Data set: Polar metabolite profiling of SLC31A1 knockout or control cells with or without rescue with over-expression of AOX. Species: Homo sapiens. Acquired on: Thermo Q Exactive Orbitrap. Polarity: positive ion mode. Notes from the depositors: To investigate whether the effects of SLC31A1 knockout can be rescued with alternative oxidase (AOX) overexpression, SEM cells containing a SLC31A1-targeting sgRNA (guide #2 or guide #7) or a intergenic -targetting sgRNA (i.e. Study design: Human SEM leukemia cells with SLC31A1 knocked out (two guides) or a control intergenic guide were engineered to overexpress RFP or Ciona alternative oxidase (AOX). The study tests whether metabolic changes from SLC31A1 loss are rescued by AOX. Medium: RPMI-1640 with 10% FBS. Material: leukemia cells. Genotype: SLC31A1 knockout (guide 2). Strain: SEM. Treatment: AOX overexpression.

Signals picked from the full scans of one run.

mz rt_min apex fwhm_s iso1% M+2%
312.325 1.58 5.6e5 12 30 -
700.566 1.58 5.5e5 9 - -
778.566 1.58 4.8e5 27 44 -
740.518 1.58 4.7e5 13 58 -
786.593 1.61 3.0e7 22 49 -
732.549 1.61 2.1e7 18 41 19
393.285 1.61 1.6e7 10 23 2
758.561 1.61 1.5e7 16 48 -
810.594 1.61 1.4e7 19 49 -
808.579 1.61 1.2e7 15 50 -
376.258 1.61 8.9e6 10 20 3
782.562 1.61 8.5e6 16 53 -
784.577 1.61 7.8e6 16 49 -
834.596 1.61 4.4e6 16 51 -
434.311 1.61 3.8e6 12 25 3
836.605 1.61 3.6e6 19 49 -
832.580 1.61 3.6e6 13 51 -
794.598 1.61 3.5e6 21 54 -
768.581 1.61 3.2e6 16 48 -
746.565 1.61 2.9e6 30 46 -
163.075 1.61 2.7e6 21 15 -
730.534 1.61 2.6e6 15 42 -
772.576 1.61 2.0e6 18 45 -
744.586 1.61 1.8e6 24 42 -
756.545 1.61 1.5e6 15 43 -
704.518 1.61 1.2e6 16 48 -
343.152 1.61 1.2e6 10 16 -
780.546 1.61 1.2e6 15 55 -
81.394 1.61 1.1e6 18 - -
718.533 1.61 9.8e5 21 47 -
716.553 1.61 8.7e5 19 48 -
860.607 1.61 7.9e5 15 42 -
800.609 1.61 7.7e5 21 44 18
820.615 1.61 7.5e5 19 55 -
84.284 1.61 7.0e5 16 - -
794.561 1.61 7.0e5 21 43 -
87.510 1.61 6.9e5 21 - -
796.577 1.61 6.3e5 22 59 -
90.066 1.61 6.3e5 16 - -
89.842 1.61 5.7e5 13 - -
798.592 1.61 5.4e5 22 51 -
818.600 1.61 5.0e5 15 63 -
773.617 1.61 5.0e5 34 - -
690.535 1.61 4.7e5 15 40 -
760.576 1.63 3.8e7 25 46 13
149.060 1.63 1.2e7 9 13 -
332.148 1.63 4.1e6 12 17 -
315.122 1.63 3.8e6 12 21 -
706.532 1.63 3.5e6 21 44 13
718.569 1.63 3.0e6 22 47 -
796.614 1.63 2.8e6 25 53 23
311.185 1.63 1.9e6 10 15 -
84.508 1.63 1.8e6 24 5 -
184.073 1.63 8.9e5 24 - -
84.620 1.63 8.4e5 24 - -
352.159 1.63 7.5e5 12 18 -
360.179 1.63 7.1e5 13 - -
775.595 1.63 6.5e5 24 - -
118.065 1.63 6.1e5 13 - -
822.630 1.63 4.6e5 27 50 -
171.138 1.66 5.2e5 28 - -
776.574 1.66 5.0e5 10 55 -
692.552 1.68 5.3e5 22 43 -
771.600 1.68 4.8e5 21 - -
788.608 1.71 1.3e7 51 44 11
703.569 1.71 9.2e6 21 42 11
746.601 1.71 3.3e6 31 46 -
814.625 1.71 1.7e6 34 - -
774.592 1.71 1.3e6 28 - -
735.568 1.71 1.3e6 30 28 -
701.552 1.71 1.2e6 15 43 -
772.613 1.71 1.1e6 33 - -
862.619 1.71 7.3e5 21 51 -
84.507 1.71 5.2e5 28 - -
763.588 1.73 9.5e5 30 21 -
178.123 1.73 7.1e5 57 - -
720.582 1.73 7.1e5 33 48 -
309.226 1.76 4.8e5 15 13 -
160.043 1.81 1.6e6 24 - -
524.371 1.81 1.4e6 12 25 -
176.071 1.81 8.6e5 24 12 -
815.629 1.81 8.1e5 31 41 -
522.355 1.81 5.1e5 12 30 -
251.185 1.83 8.9e5 25 13 -
496.339 1.83 6.3e5 13 30 -
149.060 1.88 5.5e6 16 - -
774.629 1.93 6.5e5 75 - -
264.078 1.98 8.5e5 13 14 34
335.105 2.00 1.9e6 24 - -
348.064 2.03 3.4e6 42 16 4
459.067 2.10 1.9e6 14 21 7
226.180 2.13 2.1e6 25 14 -
244.190 2.13 1.2e6 27 14 -
249.134 2.20 1.2e7 12 13 1
167.081 2.20 2.4e6 4 - -
307.187 2.23 7.6e5 10 17 -
322.102 2.25 1.1e6 10 16 -
184.060 2.25 7.6e5 12 - -
238.082 2.28 2.7e6 12 10 -
325.102 2.30 2.9e6 12 16 -
192.159 2.30 2.2e6 10 9 -
239.149 2.30 1.5e6 9 11 -
404.074 2.30 1.4e6 7 12 -
813.678 2.30 5.1e5 63 58 28
239.066 2.33 7.8e6 15 11 1
423.150 2.33 9.0e5 9 20 -
178.097 2.33 7.2e5 24 - -
195.123 2.38 3.7e6 19 9 -
114.091 2.40 5.2e5 34 - -
167.081 2.43 2.3e7 11 9 -
121.076 2.43 1.2e6 14 - -
169.097 2.45 2.6e6 8 - -
138.091 2.50 8.0e5 25 9 -
366.074 2.58 3.7e6 25 16 5
151.096 2.60 2.0e6 24 7 -
171.113 2.60 6.6e5 150 - -
168.123 2.60 6.3e5 15 - -
347.079 2.68 5.6e5 25 - -
124.063 2.70 2.2e6 36 7 -
111.055 2.73 6.7e5 21 - -
102.055 2.75 3.9e6 24 5 -
183.076 2.75 2.2e6 15 10 -
166.090 2.75 1.1e6 12 - -
201.087 2.75 9.7e5 10 - -
417.020 2.75 9.3e5 16 22 10
166.103 2.75 8.1e5 16 - -
250.118 2.75 5.6e5 70 14 -
128.051 2.75 4.9e5 12 - -
168.065 2.78 8.7e5 38 9 -
268.129 2.78 6.2e5 49 12 -
279.097 2.78 5.9e5 53 - -
166.088 2.78 5.3e5 12 - -
190.097 2.80 1.1e7 37 11 -
162.103 2.80 1.3e6 16 9 -
167.081 2.83 1.9e7 9 - -
256.093 2.83 2.9e6 15 13 -
155.081 2.83 2.6e6 27 9 -
166.106 2.83 9.5e5 6 - -
200.055 2.83 9.3e5 18 - -
144.982 2.83 7.1e5 41 - -
271.092 2.88 5.4e5 32 16 -
123.055 2.90 9.6e5 18 - -
141.066 2.93 6.9e5 15 - -
167.081 2.95 1.2e7 15 - -
313.102 2.98 9.8e5 18 14 -
340.112 2.98 4.9e5 43 - -
125.071 3.02 1.2e6 55 - -
297.107 3.02 6.0e5 44 18 -
296.123 3.05 5.0e5 59 - -
167.095 3.07 1.7e6 40 - -
166.097 3.10 1.5e8 41 9 -
149.071 3.10 1.7e7 41 12 1
594.040 3.12 5.1e6 16 28 14
182.092 3.12 4.9e5 28 - -
127.039 3.15 1.9e6 7 8 -
137.071 3.17 1.6e6 13 8 -
466.906 3.17 1.1e6 19 19 -
878.871 3.17 7.1e5 18 36 35
289.091 3.20 2.4e6 15 13 -
166.090 3.20 1.2e6 40 - -
139.087 3.20 1.1e6 16 9 -
373.122 3.20 7.8e5 19 20 -
169.060 3.20 4.8e5 10 - -
101.071 3.22 1.1e7 15 4 -
290.087 3.22 1.7e6 16 11 -
873.915 3.22 1.5e6 16 31 27
185.083 3.22 7.6e5 13 - -
186.089 3.22 6.6e5 19 - -
167.081 3.24 1.7e7 19 - -
450.932 3.24 2.6e6 19 20 13
201.087 3.24 9.4e5 18 12 -
185.092 3.27 8.6e7 20 9 -
166.091 3.27 9.6e5 7 - -
120.068 3.27 5.4e5 18 - -
170.081 3.29 1.6e6 15 9 -
83.060 3.29 1.5e6 179 - -
202.071 3.29 4.7e5 16 - -
359.107 3.32 3.5e6 16 15 3
195.076 3.32 1.7e6 45 9 -
165.066 3.32 5.5e5 25 - -
341.096 3.32 5.0e5 25 21 -
127.087 3.34 1.4e6 10 - -
477.949 3.39 1.3e6 51 - -
113.071 3.39 1.1e6 18 6 -
185.085 3.39 5.1e5 9 - -
232.154 3.42 1.1e6 22 - -
171.076 3.42 7.8e5 23 8 -
229.082 3.42 5.1e5 29 - -
127.087 3.49 1.6e6 15 7 -
143.081 3.51 7.2e5 12 - -
445.977 3.59 3.1e7 59 16 12
841.941 3.59 7.0e5 40 - -
410.939 3.59 5.8e5 54 - -
232.081 3.66 1.7e6 21 10 -
213.087 3.68 3.6e6 66 12 -
172.060 3.68 1.2e6 22 8 -
257.077 3.76 4.5e7 59 11 1
180.087 3.76 3.2e6 40 7 -
74.060 3.83 6.6e5 10 - -
151.086 3.83 4.8e5 60 - -
